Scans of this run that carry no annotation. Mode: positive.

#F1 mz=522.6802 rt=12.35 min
mz = [184.884, 203.903, 263.064, 268.264, 270.073, 270.314, 271.322, 296.304, 306.974, 318.798, 318.857, 321.874, 330.853, 339.812, 388.859, 390.275, 390.968, 415.942, 456.836, 464.432, 480.517, 485.905, 489.804, 506.528, 506.672, 513.526, 519.356, 520.305, 520.540, 520.587, 520.664]
ab = [24, 20, 26, 20, 23, 75, 21, 27, 21, 28, 26, 21, 22, 26, 19, 22, 27, 30, 20, 20, 31, 26, 21, 25, 24, 22, 19, 21, 35, 100, 23]

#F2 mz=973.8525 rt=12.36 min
mz = [135.050, 226.951, 227.951, 261.121, 269.959, 275.199, 287.087, 294.938, 307.103, 333.106, 336.938, 351.111, 352.116, 362.929, 430.912, 493.144, 494.570, 566.893, 569.192, 591.277, 702.868, 704.259, 743.593, 770.864, 790.696, 805.527, 838.851, 858.643, 861.577, 906.825, 913.677, 914.678, 916.695, 970.742, 971.746, 971.847]
ab = [21, 90, 23, 18, 20, 20, 23, 31, 19, 23, 25, 86, 20, 61, 56, 20, 23, 41, 18, 38, 46, 20, 18, 21, 19, 18, 30, 31, 26, 20, 36, 28, 22, 68, 100, 18]

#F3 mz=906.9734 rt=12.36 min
mz = [158.961, 170.082, 200.975, 226.951, 227.959, 228.135, 244.096, 249.163, 250.178, 294.940, 305.894, 362.927, 363.953, 430.915, 498.903, 499.912, 562.002, 566.295, 566.891, 579.226, 580.300, 608.258, 634.879, 635.872, 701.553, 702.860, 703.562, 703.873, 759.837, 770.862, 771.855, 777.433, 838.849, 903.557, 903.731, 905.147]
ab = [31, 11, 8, 100, 15, 8, 8, 11, 10, 10, 8, 17, 11, 41, 11, 8, 10, 10, 10, 14, 9, 8, 32, 8, 8, 23, 8, 9, 10, 52, 14, 8, 11, 18, 8, 10]

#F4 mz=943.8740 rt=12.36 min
mz = [158.963, 226.955, 242.925, 269.972, 277.217, 294.948, 430.917, 444.882, 467.086, 473.205, 498.904, 549.176, 551.186, 566.896, 591.185, 593.175, 594.179, 596.195, 607.186, 609.189, 610.198, 635.176, 635.916, 636.195, 637.198, 640.940, 649.190, 667.207, 668.202, 669.220, 719.477, 772.834, 831.593, 832.594, 941.601, 941.734]
ab = [19, 100, 17, 18, 20, 17, 23, 18, 18, 18, 39, 17, 24, 17, 18, 28, 17, 16, 24, 27, 16, 20, 25, 22, 18, 17, 28, 73, 21, 21, 17, 18, 24, 26, 20, 33]

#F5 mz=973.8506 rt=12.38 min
mz = [105.055, 132.965, 158.962, 226.950, 241.079, 261.110, 267.963, 294.940, 333.100, 351.101, 362.923, 387.271, 430.912, 448.206, 494.566, 496.580, 498.902, 566.887, 634.879, 684.333, 702.870, 703.847, 770.859, 801.554, 838.832, 839.861, 861.580, 906.825, 913.674, 914.676, 937.612, 969.713, 970.728, 970.850, 971.653, 971.740]
ab = [13, 15, 15, 100, 13, 13, 14, 32, 25, 37, 50, 13, 73, 14, 29, 19, 23, 18, 21, 14, 45, 14, 41, 17, 39, 16, 23, 18, 47, 18, 14, 18, 83, 14, 16, 65]

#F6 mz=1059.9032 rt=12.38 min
mz = [97.920, 146.948, 160.086, 226.951, 303.120, 305.142, 313.104, 315.132, 331.111, 333.130, 347.187, 349.125, 377.120, 378.117, 392.174, 395.135, 395.176, 405.930, 430.913, 431.936, 434.190, 434.239, 451.188, 566.888, 612.808, 804.835, 910.683, 914.808, 948.258, 950.508, 978.763, 999.710, 1000.735, 1006.786, 1056.761, 1057.790]
ab = [20, 22, 17, 81, 18, 19, 18, 19, 30, 21, 21, 19, 100, 45, 18, 39, 19, 19, 39, 22, 18, 19, 28, 28, 20, 19, 18, 21, 20, 19, 18, 37, 21, 19, 66, 32]

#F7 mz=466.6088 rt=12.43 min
mz = [90.995, 159.003, 182.935, 196.055, 227.007, 229.009, 243.994, 255.188, 266.020, 266.962, 311.898, 312.239, 315.268, 322.390, 333.179, 340.004, 356.379, 363.012, 377.693, 378.436, 385.278, 399.814, 400.407, 427.364, 428.773, 458.340, 462.187, 463.900, 464.496, 464.702]
ab = [47, 44, 43, 59, 100, 42, 51, 56, 52, 45, 44, 48, 49, 52, 48, 45, 70, 36, 47, 43, 41, 48, 44, 41, 48, 41, 45, 65, 47, 43]

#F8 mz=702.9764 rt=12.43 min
mz = [110.877, 159.001, 160.004, 177.018, 227.004, 228.008, 245.024, 295.003, 320.003, 345.258, 361.269, 363.013, 364.032, 379.358, 414.392, 419.358, 425.434, 431.018, 432.016, 433.022, 446.910, 458.425, 495.263, 499.018, 500.025, 503.072, 565.257, 567.023, 568.024, 607.529, 629.684, 635.034, 636.048, 699.154, 699.650, 700.846]
ab = [6, 29, 6, 6, 100, 6, 8, 6, 6, 6, 6, 36, 14, 8, 8, 5, 5, 75, 9, 7, 6, 5, 5, 31, 5, 6, 5, 30, 6, 8, 7, 10, 7, 6, 6, 8]

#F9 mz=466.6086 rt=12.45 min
mz = [110.900, 159.001, 163.151, 174.987, 176.068, 178.980, 199.071, 227.001, 235.821, 237.104, 279.001, 306.951, 309.246, 334.172, 357.236, 360.343, 382.159, 384.899, 396.914, 397.144, 404.172, 408.384, 450.494, 455.111, 464.355, 464.654]
ab = [16, 16, 20, 18, 19, 16, 22, 100, 17, 18, 16, 16, 17, 16, 19, 19, 18, 20, 21, 17, 21, 19, 21, 20, 16, 25]

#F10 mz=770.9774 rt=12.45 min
mz = [104.005, 111.038, 137.163, 159.001, 181.082, 227.004, 229.012, 264.195, 270.015, 295.010, 297.010, 302.292, 345.243, 363.012, 364.020, 431.014, 432.020, 499.019, 500.017, 501.030, 503.005, 567.024, 568.027, 569.023, 635.026, 637.068, 656.669, 703.035, 725.552, 730.670, 757.409, 769.144]
ab = [6, 6, 6, 38, 6, 100, 12, 6, 6, 5, 7, 6, 7, 20, 6, 39, 8, 26, 6, 5, 6, 23, 11, 8, 11, 6, 6, 9, 6, 7, 6, 7]

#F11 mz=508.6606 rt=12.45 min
mz = [135.086, 143.167, 149.173, 153.034, 160.001, 166.075, 190.916, 192.880, 206.248, 227.013, 232.222, 256.320, 285.353, 316.378, 371.249, 394.052, 397.167, 432.192, 446.069, 451.822, 465.982, 473.146, 476.973, 489.922, 494.905, 495.037, 505.674, 506.692]
ab = [45, 49, 54, 52, 51, 44, 45, 46, 44, 66, 71, 100, 42, 52, 79, 45, 41, 74, 54, 47, 44, 41, 49, 45, 46, 52, 44, 79]

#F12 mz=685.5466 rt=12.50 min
mz = [135.033, 158.997, 162.985, 165.024, 175.991, 179.158, 227.004, 228.011, 284.120, 310.997, 362.997, 380.008, 390.935, 426.935, 534.401, 562.388, 616.949, 665.900, 667.786, 683.789]
ab = [24, 28, 26, 28, 27, 23, 100, 28, 27, 30, 24, 26, 23, 36, 24, 34, 29, 24, 24, 38]

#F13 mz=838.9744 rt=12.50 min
mz = [46.023, 126.910, 158.193, 159.001, 190.951, 199.022, 227.003, 273.182, 274.203, 295.003, 305.236, 349.355, 354.407, 360.156, 363.011, 363.981, 373.241, 430.698, 431.016, 433.010, 437.291, 463.397, 499.014, 528.528, 567.023, 569.022, 635.026, 685.566, 703.025, 704.030, 705.029, 771.015, 771.096, 777.105, 804.734, 834.858]
ab = [5, 6, 5, 13, 4, 5, 100, 6, 5, 4, 6, 5, 5, 6, 27, 7, 5, 5, 26, 4, 6, 5, 14, 5, 29, 5, 10, 5, 33, 6, 4, 10, 5, 5, 5, 5]

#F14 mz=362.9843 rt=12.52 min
mz = [80.937, 112.102, 135.071, 141.856, 157.013, 158.945, 158.989, 165.153, 199.109, 223.161, 226.941, 226.987, 227.990, 228.994, 229.162, 250.837, 260.856, 263.166, 265.013, 285.146, 347.327, 359.299, 360.290, 361.135, 361.222, 361.261, 361.324]
ab = [4, 6, 5, 4, 6, 5, 82, 5, 5, 4, 6, 100, 4, 10, 5, 5, 5, 4, 6, 5, 4, 4, 4, 5, 6, 4, 6]

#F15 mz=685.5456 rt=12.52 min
mz = [158.990, 225.095, 226.992, 227.997, 230.167, 269.003, 294.979, 325.118, 343.169, 343.281, 362.998, 379.974, 409.249, 427.244, 427.433, 430.975, 455.015, 473.139, 496.217, 498.978, 619.625, 620.979, 634.989, 638.822, 651.989, 652.528, 661.507, 665.557, 668.487, 676.990, 683.547, 685.549]
ab = [6, 9, 15, 6, 5, 4, 5, 5, 5, 5, 7, 5, 6, 6, 5, 4, 5, 4, 5, 5, 5, 6, 5, 5, 4, 7, 5, 5, 6, 4, 4, 100]

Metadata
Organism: Cyanobacteria
Acquired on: maXis
Preparation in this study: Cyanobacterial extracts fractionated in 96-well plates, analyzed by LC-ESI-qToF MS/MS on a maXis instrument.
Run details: method: LC-ESI-qToF MS/MS, maXis
Dataset: Cyanobacteria
Repository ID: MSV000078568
